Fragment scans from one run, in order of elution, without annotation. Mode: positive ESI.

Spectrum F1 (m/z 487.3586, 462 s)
- +++, above 25% of base peak: 487.3584
- ++, 5-25%: 215.0423,272.8769,408.2845
- +, below 5%: 120.9696,172.1199,199.1465,302.9590,349.2195,360.2219

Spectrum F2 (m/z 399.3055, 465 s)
- +++, above 25% of base peak: 399.3069
- ++, 5-25%: 115.9616,116.9748,123.9479,126.9759,167.9572,168.0010,274.8309,305.9696,311.2950

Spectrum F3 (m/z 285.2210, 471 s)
- +++, above 25% of base peak: 285.2203
- ++, 5-25%: 121.1003,156.0964,157.1006,175.1477,177.1272,199.1444,201.1214,224.1555,283.2062

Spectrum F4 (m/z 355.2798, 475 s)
- +++, above 25% of base peak: 103.0598,355.2828
- ++, 5-25%: 103.0355,106.0864,107.0919,114.0860,135.1183,285.1745,309.2395,353.2935

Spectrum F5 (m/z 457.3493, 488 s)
- +++, above 25% of base peak: 457.3484
- ++, 5-25%: 97.0636,131.0829,172.0599,177.0547,230.8986,239.1381,252.2605,313.2796,364.0727

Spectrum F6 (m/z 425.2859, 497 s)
- +++, above 25% of base peak: 425.2875
- ++, 5-25%: 102.0633,143.1080,185.0136,190.1354,199.0315,208.0289,294.1325,357.1613,377.2289

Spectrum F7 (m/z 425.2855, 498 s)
- +++, above 25% of base peak: 425.2856
- ++, 5-25%: 99.9577,147.0753,159.1145,176.9860,241.1804,288.2442,299.1754,365.2152,385.3096

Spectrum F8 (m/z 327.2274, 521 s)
- +++, above 25% of base peak: 327.2282
- ++, 5-25%: 84.0886,93.0732,95.0879,109.1018,114.0874,115.9592,125.0991,131.0873,325.2492

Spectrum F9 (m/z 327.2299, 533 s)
- +++, above 25% of base peak: 327.2300
- ++, 5-25%: 123.1181,154.1295,155.0167,175.1451,182.8140,260.9305,303.2844,325.2040,325.2143

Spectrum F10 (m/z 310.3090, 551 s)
- +++, above 25% of base peak: 310.3082
- ++, 5-25%: 82.9460,85.1070,98.9922,121.0264,123.0422,125.1035,142.1158,149.0975,156.1348

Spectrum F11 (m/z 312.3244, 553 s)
- +++, above 25% of base peak: 312.3252
- ++, 5-25%: 102.0914,106.0781,116.1125,121.0789,135.1234,154.1466,155.9882,277.1884,310.3080

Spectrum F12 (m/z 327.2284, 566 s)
- +++, above 25% of base peak: 95.0860,284.2953,285.2989,327.2290
- ++, 5-25%: 103.0779,206.8350,256.2637,311.1089,325.1763,325.2106

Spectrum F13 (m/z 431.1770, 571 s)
- +++, above 25% of base peak: 431.1767
- ++, 5-25%: 107.0918,117.0685,125.0213,238.1339,266.2616,315.1893,415.1457,416.1420,429.3177

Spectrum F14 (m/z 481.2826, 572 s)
- +++, above 25% of base peak: 481.2808
- ++, 5-25%: 85.0703,111.0318,198.0623,211.2118,284.9665,299.2270,315.2034,341.2016,356.4028

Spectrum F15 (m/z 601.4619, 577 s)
- +++, above 25% of base peak: 601.4640
- +, below 5%: 85.0593,89.0606,191.9006,233.1300,268.1104,329.1566,334.2829,356.3578,597.7141

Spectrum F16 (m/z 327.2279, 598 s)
- +++, above 25% of base peak: 327.2271
- ++, 5-25%: 115.0641,125.0724,158.9691,187.1421,227.1324,228.1822,255.1860,256.2577,325.2105

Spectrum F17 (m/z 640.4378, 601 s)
- +++, above 25% of base peak: 115.0748,115.1153,120.9652,139.0754,140.0522,142.9368,190.8982,255.1225,306.0947,321.1815

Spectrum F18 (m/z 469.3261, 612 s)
- +++, above 25% of base peak: 107.9639,112.0353,125.0992,209.1746,213.1665,217.1522,269.1891,301.1404,429.3921,469.3210

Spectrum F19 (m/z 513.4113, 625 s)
- +++, above 25% of base peak: 256.2588,408.7954,513.4093
- ++, 5-25%: 190.0935,198.9786,315.1899,336.7922,343.2248,373.2367,421.1656

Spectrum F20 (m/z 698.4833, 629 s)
- +++, above 25% of base peak: 698.4868
- ++, 5-25%: 116.1179,190.9001,214.1517,321.2427,354.9940,429.2856,557.0279,678.6462,691.0839

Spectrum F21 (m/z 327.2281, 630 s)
- +++, above 25% of base peak: 327.2282
- ++, 5-25%: 102.0916,115.9615,133.0269,190.9027,191.9891,192.8671,201.1321,202.8599,325.1734

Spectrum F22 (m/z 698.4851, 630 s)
- +++, above 25% of base peak: 698.4832
- ++, 5-25%: 158.9644,184.0903,255.0593,258.1000,327.2305,401.1113,473.1569,489.2532,557.4479

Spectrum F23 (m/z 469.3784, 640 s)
- +++, above 25% of base peak: 469.3796
- ++, 5-25%: 80.9489,132.9882,163.1444,166.8979,227.1839,287.1757,288.1774,301.1268,343.2256

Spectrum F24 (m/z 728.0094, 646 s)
- +++, above 25% of base peak: 685.4250,728.0106
- ++, 5-25%: 80.9454,206.8985,289.9582,343.2341,425.0337,567.1129,599.2864,686.4309

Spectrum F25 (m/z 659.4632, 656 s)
- +++, above 25% of base peak: 659.4642
- ++, 5-25%: 119.0688,177.0393,183.0966,191.8983,211.0880,325.2108,359.1331,373.0793,657.5812

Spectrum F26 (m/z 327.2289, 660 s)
- +++, above 25% of base peak: 115.9659,327.2283
- ++, 5-25%: 100.9660,117.9609,184.1148,210.8803,215.8860,222.8621,235.8934,325.2208

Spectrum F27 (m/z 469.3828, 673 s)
- +++, above 25% of base peak: 469.3842
- ++, 5-25%: 123.1110,172.9872,184.9817,185.0114,215.1391,260.1290,301.1703,301.2160,337.0991

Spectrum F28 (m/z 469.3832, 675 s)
- +++, above 25% of base peak: 469.3858
- ++, 5-25%: 90.9760,161.1298,167.0368,177.0633,186.0132,220.0269,301.0532,343.2314,420.2610

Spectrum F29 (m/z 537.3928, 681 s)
- +++, above 25% of base peak: 537.3941
- ++, 5-25%: 140.0738,177.0446,205.0385,229.0001,301.2302,343.2272,369.2121,535.3267,535.5206

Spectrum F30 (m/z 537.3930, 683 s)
- +++, above 25% of base peak: 537.3937
- ++, 5-25%: 175.0306,301.2116,353.8077,535.3246
- +, below 5%: 200.9941,298.9664,323.1801,343.0775,493.3598

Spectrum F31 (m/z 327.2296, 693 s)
- +++, above 25% of base peak: 233.8976,243.8837,325.2160,327.2297
- ++, 5-25%: 90.9756,165.1154,194.8727,220.8744,234.8972,251.9076

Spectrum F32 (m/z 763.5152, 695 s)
- +++, above 25% of base peak: 101.0715
- ++, 5-25%: 102.0667,124.9038,216.9328,237.1111,270.0968,289.1162,331.0461,495.4062,763.5258

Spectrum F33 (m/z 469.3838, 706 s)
- +++, above 25% of base peak: 469.3867
- ++, 5-25%: 147.0141,157.0207,163.0073,189.0033,207.0129,218.0733,227.0612,262.1108,407.1296

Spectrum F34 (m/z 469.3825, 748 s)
- +++, above 25% of base peak: 469.3861
- ++, 5-25%: 101.0718,104.9777,129.9612,179.0123,214.2620,287.1757,339.1562,466.5424,467.5379

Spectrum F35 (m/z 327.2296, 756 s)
- +++, above 25% of base peak: 327.2292
- ++, 5-25%: 118.9640,126.9683,158.9598,228.8993,233.8963,235.8992,238.8813,239.8739,251.9092

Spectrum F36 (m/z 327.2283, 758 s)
- +++, above 25% of base peak: 215.8893,327.2269
- ++, 5-25%: 158.9624,220.8739,228.8986,233.8962,235.8946,251.9180,256.8849,325.2122

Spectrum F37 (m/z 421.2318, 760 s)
- +++, above 25% of base peak: 221.0536,321.1421,419.2950,421.2291
- ++, 5-25%: 146.9830,157.0105,170.9944,184.9849,185.0057,377.2315

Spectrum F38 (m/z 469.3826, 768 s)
- +++, above 25% of base peak: 469.3855
- ++, 5-25%: 90.9743,160.0693,184.9748,186.9904,297.0280,355.2566,383.1912,467.2725,467.5333

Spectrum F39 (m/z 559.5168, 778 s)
- +++, above 25% of base peak: 287.1588,557.4391,559.5157
- ++, 5-25%: 158.9718,184.8882,218.0818,234.0082,258.0776,418.2454,545.3420

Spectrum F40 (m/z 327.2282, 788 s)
- +++, above 25% of base peak: 233.9004,325.2205,327.2270
- ++, 5-25%: 115.9615,117.9580,158.9620,192.8733,215.8875,220.8698,240.8675

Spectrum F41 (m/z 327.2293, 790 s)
- +++, above 25% of base peak: 215.8907,233.9032,327.2282
- ++, 5-25%: 90.9768,124.0921,126.9672,192.8724,210.8843,238.8812,261.8922

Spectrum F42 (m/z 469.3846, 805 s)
- +++, above 25% of base peak: 466.5291,469.3813
- ++, 5-25%: 176.9993,184.8938,189.0179,214.2505,215.2700,306.9861,325.0838,373.7321

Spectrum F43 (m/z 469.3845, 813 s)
- +++, above 25% of base peak: 469.3841
- ++, 5-25%: 112.1364,173.9871,184.8901,235.1042,236.9242,399.1670,421.2878,425.1562,467.1729

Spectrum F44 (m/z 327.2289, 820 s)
- +++, above 25% of base peak: 327.2293
- ++, 5-25%: 115.9641,116.9719,192.8727,194.8690,212.8794,215.8892,216.8866,238.8897,251.9041

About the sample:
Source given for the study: environmental samples
MS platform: maXis
Preparation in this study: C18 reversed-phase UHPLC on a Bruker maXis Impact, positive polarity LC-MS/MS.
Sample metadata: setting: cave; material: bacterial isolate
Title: Cave Bacteria Metabolic Profiling
MassIVE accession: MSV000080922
